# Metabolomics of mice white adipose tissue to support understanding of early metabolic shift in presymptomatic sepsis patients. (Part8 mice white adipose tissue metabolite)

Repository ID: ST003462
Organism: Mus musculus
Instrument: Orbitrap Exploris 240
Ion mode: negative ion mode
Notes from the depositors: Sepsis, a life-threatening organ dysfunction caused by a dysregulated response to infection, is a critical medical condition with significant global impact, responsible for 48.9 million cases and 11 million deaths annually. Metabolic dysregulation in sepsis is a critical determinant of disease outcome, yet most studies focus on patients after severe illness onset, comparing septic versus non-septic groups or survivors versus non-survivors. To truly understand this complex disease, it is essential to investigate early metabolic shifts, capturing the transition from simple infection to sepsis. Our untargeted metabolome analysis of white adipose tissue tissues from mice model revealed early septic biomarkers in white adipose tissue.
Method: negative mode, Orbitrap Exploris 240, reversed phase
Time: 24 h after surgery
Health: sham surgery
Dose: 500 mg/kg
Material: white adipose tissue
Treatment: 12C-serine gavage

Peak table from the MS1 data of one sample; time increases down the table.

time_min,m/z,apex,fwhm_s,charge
13.51,251.915,4.0e4,59,-
13.51,162.934,3.4e4,7,-
13.51,507.876,3.2e4,7,-
13.51,236.920,3.1e4,18,-
13.51,441.835,2.8e4,5,-
13.52,355.850,3.8e4,76,-
13.52,206.855,3.7e4,28,-
13.52,172.830,3.5e4,7,-
13.52,264.889,2.8e4,8,-
13.53,333.864,4.0e4,9,-
13.53,325.907,3.9e4,49,-
13.53,256.867,3.6e4,6,-
13.53,669.749,3.5e4,20,-
13.53,343.893,2.6e4,9,-
13.54,178.961,3.7e4,13,-
13.54,186.934,3.5e4,20,-
13.54,157.863,2.8e4,3,-
13.55,266.896,3.5e4,6,-
13.55,336.846,2.8e4,7,-
13.57,462.878,5.2e4,6,-
13.57,617.768,4.1e4,36,-
13.57,244.884,3.0e4,11,-
13.57,525.772,2.9e4,14,-
13.58,305.870,4.2e4,88,-
13.58,778.711,4.0e4,32,-
13.59,102.933,7.0e4,3,-
13.59,164.895,3.7e4,11,-
13.59,238.858,3.4e4,25,-
13.60,748.724,4.8e4,26,-
13.60,271.874,3.5e4,9,-
13.60,324.908,3.3e4,11,-
13.60,236.879,3.2e4,3,-
13.60,158.893,3.1e4,5,-
13.61,174.926,4.7e4,29,-
13.61,165.844,4.5e4,41,-
13.61,312.837,4.3e4,8,-
13.61,669.750,3.9e4,11,-
13.61,426.829,3.6e4,10,-
13.61,284.878,3.1e4,7,-
13.61,488.808,2.6e4,4,-
13.62,136.984,6.3e4,34,-
13.62,89.941,4.3e4,11,-
13.62,407.879,4.3e4,55,-
13.62,557.871,4.2e4,16,-
13.62,384.874,4.0e4,47,-
13.62,367.877,3.9e4,28,-
13.62,309.857,3.8e4,7,-
13.62,766.696,3.3e4,4,-
13.62,134.875,3.3e4,7,-
13.62,204.897,3.0e4,30,-
13.62,517.779,2.9e4,11,-
13.62,215.862,2.9e4,11,-
13.63,102.934,8.3e4,4,-
13.63,538.801,3.5e4,24,-
13.63,522.776,3.2e4,7,-
13.63,130.984,3.2e4,26,-
13.63,193.997,3.0e4,7,-
13.63,337.875,2.7e4,4,-
13.64,175.961,5.1e4,9,-
13.64,672.780,3.9e4,20,-
13.64,667.704,3.2e4,31,-
13.64,187.098,2.7e4,13,-
13.65,155.897,4.3e4,151,-
13.65,141.936,3.9e4,41,-
13.66,202.929,3.2e4,11,-
13.68,83.931,4.7e4,7,-
13.68,451.808,3.8e4,41,-
13.68,174.952,3.5e4,29,-
13.68,557.813,3.0e4,14,-
13.69,347.841,3.9e4,7,-
13.69,146.943,2.7e4,11,-
13.70,154.974,4.5e4,93,-
13.70,256.867,4.0e4,16,-
13.70,168.836,3.5e4,5,-
13.70,333.864,3.4e4,11,-
13.70,189.889,3.0e4,6,-
13.70,450.842,2.9e4,7,-
13.71,319.890,4.1e4,13,-
13.71,206.855,3.9e4,21,-
13.71,276.896,3.5e4,51,-
13.71,208.977,3.4e4,10,-
13.71,214.880,3.2e4,14,-
13.71,190.923,3.1e4,7,-
13.71,608.736,3.0e4,7,-
13.71,234.932,2.8e4,9,-
13.72,212.921,5.7e4,20,-
13.72,178.904,2.7e4,7,-
13.73,651.732,3.4e4,9,-
13.73,426.829,3.1e4,9,-
13.73,756.741,2.7e4,3,-
13.73,588.821,2.6e4,5,-
13.74,228.897,3.9e4,26,-
13.74,340.203,3.7e4,14,-
13.74,180.919,3.3e4,7,-
13.74,582.881,3.3e4,10,-
13.74,594.838,3.2e4,17,-
13.74,257.906,2.6e4,7,-
13.75,365.884,4.4e4,56,-
13.75,191.946,3.3e4,20,-
13.75,327.906,3.1e4,16,-
13.76,236.920,3.8e4,51,-
13.76,463.890,3.8e4,13,-
13.76,641.776,3.2e4,5,-
13.76,131.944,2.8e4,14,-
13.76,321.889,2.8e4,6,-
13.77,219.951,1.1e5,7,-
13.77,181.907,4.6e4,11,-
13.77,209.919,4.4e4,4,-
13.77,464.164,3.5e4,19,-
13.77,248.922,3.3e4,16,-
13.77,290.890,3.2e4,7,-
13.79,483.792,3.3e4,13,-
13.80,556.720,4.3e4,10,-
13.80,118.993,4.0e4,6,-
13.80,256.921,3.7e4,13,-
13.80,616.788,3.5e4,8,-
13.80,488.779,3.4e4,11,-
13.80,522.776,3.1e4,13,-
13.81,673.742,4.5e4,63,-
13.81,124.891,4.0e4,76,-
13.81,271.874,3.6e4,7,-
13.81,220.945,3.2e4,15,-
13.81,350.858,3.0e4,4,-
13.81,324.846,3.0e4,6,-
13.81,306.925,2.8e4,6,-
13.82,219.951,1.2e5,3,-
13.82,308.864,3.8e4,5,-
13.82,624.707,3.5e4,26,-
13.82,238.858,3.4e4,5,-
13.83,660.824,4.8e4,61,-
13.83,541.823,3.6e4,28,-
13.83,437.814,3.3e4,14,-
13.83,342.825,3.1e4,7,-
13.83,136.872,3.0e4,18,-
13.84,102.934,7.9e4,6,-
13.84,318.798,4.3e4,45,-
13.84,312.172,3.4e4,13,-
13.84,178.949,3.0e4,3,-
13.84,679.705,3.0e4,5,-
13.84,535.807,2.8e4,11,-
13.85,557.871,3.9e4,44,-
13.85,147.942,3.8e4,45,-
13.85,477.779,3.4e4,5,-
13.85,299.825,3.2e4,16,-
13.86,136.906,4.0e4,55,-
13.86,778.711,4.0e4,24,-
13.86,193.839,3.2e4,39,-
13.86,202.929,3.1e4,9,-
13.86,306.859,2.8e4,5,-
13.86,657.718,2.7e4,17,-
13.87,330.899,3.8e4,11,-
13.87,598.855,3.4e4,18,-
13.87,344.864,3.0e4,9,-
13.87,199.894,2.9e4,7,-
13.88,532.810,2.9e4,11,-
13.88,189.940,2.7e4,10,-
13.89,297.925,3.8e4,37,-
13.89,414.851,3.8e4,32,-
13.89,319.890,3.5e4,14,-
13.89,606.787,3.2e4,7,-
13.89,450.843,2.8e4,8,-
13.89,418.846,2.7e4,8,-
13.89,257.913,2.6e4,6,-
13.91,407.879,4.6e4,31,-
13.91,367.877,3.9e4,11,-
13.91,550.799,3.9e4,52,-
13.91,493.819,2.8e4,4,-
13.92,102.934,8.0e4,5,-
13.92,270.971,5.6e4,126,-
13.92,333.864,4.3e4,21,-
13.92,756.741,3.0e4,11,-
13.92,209.928,2.7e4,5,-
13.93,290.890,3.5e4,12,-
13.93,204.897,3.3e4,19,-
13.93,100.905,3.3e4,5,-
13.94,174.926,5.2e4,6,-
13.94,201.867,4.1e4,7,-
13.94,204.974,3.7e4,24,-
13.94,171.947,3.5e4,7,-
13.94,463.890,3.4e4,7,-
13.95,474.781,5.3e4,62,-
13.95,131.944,3.8e4,11,-
13.95,178.904,3.7e4,20,-
13.95,369.877,2.8e4,5,-
13.95,102.957,2.6e4,6,-
13.96,348.839,3.9e4,37,-
13.96,669.749,3.2e4,14,-
13.96,321.872,3.1e4,5,-
13.96,507.876,3.1e4,15,-
13.97,256.921,3.5e4,10,-
13.97,679.704,3.5e4,3,-
13.97,402.851,3.3e4,12,-
13.97,343.893,3.0e4,16,-
13.97,318.891,2.9e4,6,-
13.97,199.851,2.8e4,7,-
13.98,102.934,8.2e4,5,-
13.98,748.723,3.5e4,12,-
13.98,314.848,3.4e4,18,-
13.98,285.853,3.2e4,36,-
13.98,455.786,3.1e4,5,-
13.98,630.764,3.0e4,10,-
13.98,158.893,2.6e4,3,-
13.99,159.887,4.4e4,181,-
13.99,260.902,3.2e4,19,-
13.99,159.008,2.8e4,11,-
14.00,308.863,4.3e4,17,-
14.00,579.814,4.0e4,9,-
14.00,256.868,3.6e4,22,-
14.00,557.814,3.5e4,5,-
14.00,320.834,3.5e4,23,-
14.00,138.899,3.5e4,8,-
14.00,191.946,2.9e4,3,-
14.00,337.875,2.8e4,9,-
14.00,136.872,2.8e4,12,-
14.02,89.941,4.3e4,12,-
14.02,162.934,4.1e4,9,-
14.02,330.899,2.9e4,11,-
14.02,347.841,2.9e4,9,-
14.02,306.859,2.8e4,6,-
14.02,203.074,2.6e4,11,-
14.03,271.874,4.2e4,32,-
14.03,101.981,3.8e4,65,-
14.03,134.875,3.0e4,9,-
14.03,617.767,2.8e4,10,-
14.03,405.849,2.7e4,7,-
14.04,208.977,4.1e4,10,-
14.04,766.695,3.1e4,10,-
14.04,815.679,2.7e4,3,-
14.05,221.842,3.2e4,15,-
14.05,167.924,3.0e4,17,-
14.06,251.938,5.3e4,111,-
14.06,402.867,5.1e4,289,-
14.06,602.765,3.2e4,11,-
14.06,394.818,3.1e4,6,-
14.06,299.824,2.8e4,7,-
14.07,147.935,3.2e4,43,-
14.07,611.717,3.0e4,5,-
14.08,102.934,8.1e4,3,-
14.08,538.801,4.2e4,16,-
14.08,187.097,3.8e4,18,-
14.08,262.858,3.7e4,9,-
14.08,142.929,2.6e4,8,-
14.09,302.874,3.9e4,18,-
14.09,174.926,3.4e4,6,-
14.09,181.907,3.1e4,5,-
14.09,191.937,2.8e4,10,-
14.10,119.033,3.5e4,8,-
14.10,248.922,3.3e4,17,-
14.10,157.863,3.1e4,16,-
14.10,292.883,3.1e4,12,-
14.10,100.905,2.7e4,7,-
14.11,219.951,1.2e5,33,-
14.11,515.823,5.0e4,30,-
14.11,672.779,4.0e4,26,-
14.11,147.939,3.9e4,72,-
14.11,123.911,3.4e4,10,-
14.11,134.988,3.1e4,7,-
14.11,332.885,2.6e4,5,-
14.12,327.906,4.2e4,5,-
14.12,228.897,3.7e4,11,-
14.12,147.942,2.8e4,6,-
14.12,174.961,2.7e4,5,-
14.12,164.895,2.6e4,5,-
14.14,216.870,4.0e4,38,-
14.14,214.880,4.0e4,18,-
14.14,321.872,2.8e4,14,-
14.14,756.740,2.6e4,4,-
14.15,158.939,5.1e4,69,-
14.15,372.901,4.3e4,43,-
14.15,266.896,3.9e4,43,-
14.15,180.919,3.3e4,12,-
14.15,276.896,3.2e4,13,-
14.15,342.825,3.0e4,7,-
14.16,522.777,3.5e4,4,-
14.16,606.736,3.2e4,9,-
14.17,181.907,3.6e4,14,-
14.17,553.876,3.2e4,10,-
14.17,507.876,3.0e4,11,-
14.18,241.914,8.1e4,6,-
14.18,127.942,7.2e4,11,-
14.18,225.799,4.0e4,8,-
14.18,319.890,3.7e4,18,-
14.18,146.884,3.6e4,8,-
14.18,89.941,3.4e4,9,-
14.18,452.923,3.3e4,21,-
14.18,86.947,3.3e4,10,-
14.18,611.718,3.1e4,5,-
14.19,294.954,4.4e4,69,-
14.19,426.829,4.0e4,51,-
14.19,186.934,3.9e4,26,-
14.19,790.694,3.0e4,7,-
14.19,344.864,2.9e4,7,-
14.20,462.878,9.4e4,32,-
14.20,102.934,8.2e4,3,-
14.20,594.838,4.0e4,9,-
14.20,321.889,3.1e4,9,-
14.20,318.891,3.1e4,6,-
14.20,238.858,3.1e4,15,-
14.20,138.899,2.8e4,11,-
14.20,100.953,2.8e4,13,-
14.20,305.910,2.7e4,5,-
14.21,386.859,2.9e4,9,-
14.22,165.844,4.6e4,18,-
14.22,218.868,3.3e4,9,-
14.23,182.902,3.8e4,36,-
14.23,325.907,3.6e4,9,-
14.23,669.749,3.6e4,7,-
14.23,297.925,3.4e4,12,-
14.23,403.850,3.2e4,8,-
14.23,199.894,2.7e4,7,-
14.25,748.723,3.8e4,12,-
14.25,256.921,3.5e4,7,-
14.25,327.906,3.4e4,6,-
14.25,450.843,3.2e4,9,-
14.25,187.097,3.1e4,4,-
14.25,189.940,2.6e4,10,-
14.25,100.905,2.6e4,3,-
14.26,624.708,2.7e4,6,-
14.27,312.836,4.7e4,18,-
14.27,417.849,3.9e4,10,-
14.27,328.891,3.7e4,22,-
14.27,451.808,2.9e4,13,-
14.27,114.949,2.7e4,7,-
14.28,468.816,5.2e4,41,-
14.28,198.932,5.1e4,159,-
14.28,131.944,4.2e4,12,-
14.28,191.946,3.6e4,13,-
14.28,162.933,3.4e4,15,-
14.28,186.853,3.2e4,5,-
14.28,306.908,3.2e4,6,-
14.28,385.164,2.8e4,6,-
14.28,147.935,2.7e4,6,-
14.29,624.755,5.2e4,36,-
14.29,455.786,3.3e4,5,-
14.29,318.872,2.8e4,9,-
14.30,218.952,4.2e4,36,-
14.30,793.690,4.2e4,11,-
14.30,172.894,4.0e4,28,-
14.30,594.838,3.2e4,8,-
14.30,550.800,3.0e4,6,-
14.31,156.895,4.6e4,102,-
14.31,372.901,3.9e4,19,-
14.31,141.936,3.4e4,20,-
14.31,134.875,3.0e4,13,-
14.32,324.908,3.4e4,15,-
14.32,172.831,3.1e4,12,-
14.33,463.890,5.1e4,34,-
14.33,544.819,4.3e4,186,-
14.33,541.824,4.1e4,45,-
14.33,136.872,3.0e4,9,-
14.33,204.974,2.9e4,4,-
14.33,173.876,2.6e4,16,-
14.34,199.851,5.2e4,7,-
14.34,171.947,4.2e4,6,-
14.34,397.138,3.9e4,9,-
14.34,142.929,3.9e4,10,-
14.34,553.876,3.0e4,5,-
14.36,582.881,4.0e4,13,-
14.36,365.884,3.6e4,8,-
14.36,264.889,3.1e4,9,-
14.36,147.942,3.0e4,5,-
14.36,176.875,2.6e4,4,-
14.37,500.156,3.6e4,11,-
14.37,168.836,3.5e4,34,-
14.37,398.887,3.4e4,11,-
14.37,199.887,3.4e4,13,-
14.37,388.890,2.7e4,20,-
14.38,575.125,7.4e4,12,-
14.38,440.156,6.1e4,13,-
14.38,297.925,4.6e4,32,-
14.38,89.941,3.8e4,21,-
14.38,414.851,3.7e4,10,-
14.38,228.897,3.5e4,5,-
14.38,419.240,3.5e4,10,-
14.39,384.874,4.4e4,30,-
14.39,444.879,3.7e4,18,-
14.39,591.763,3.4e4,6,-
14.39,327.906,3.2e4,13,-
14.39,164.895,2.8e4,3,-
14.40,390.873,4.9e4,51,-
14.41,487.170,6.9e4,13,-
14.41,633.167,5.9e4,12,-
14.41,452.181,4.7e4,12,-
14.41,305.870,3.7e4,18,-
14.41,209.918,2.9e4,10,-
14.41,256.921,2.7e4,4,-
14.42,503.156,5.1e4,15,-
14.42,501.155,4.8e4,11,-
14.42,263.866,4.5e4,34,-
14.42,186.934,4.4e4,35,-
14.42,403.850,3.9e4,12,-
14.42,131.944,3.5e4,16,-
14.42,305.910,3.5e4,9,-
14.42,477.141,3.4e4,11,-
14.42,488.807,3.2e4,8,-
14.42,189.940,2.8e4,10,-
14.43,565.096,4.8e4,11,-
14.43,157.863,3.6e4,12,-
14.43,333.865,3.6e4,6,-
14.43,408.843,3.5e4,9,-
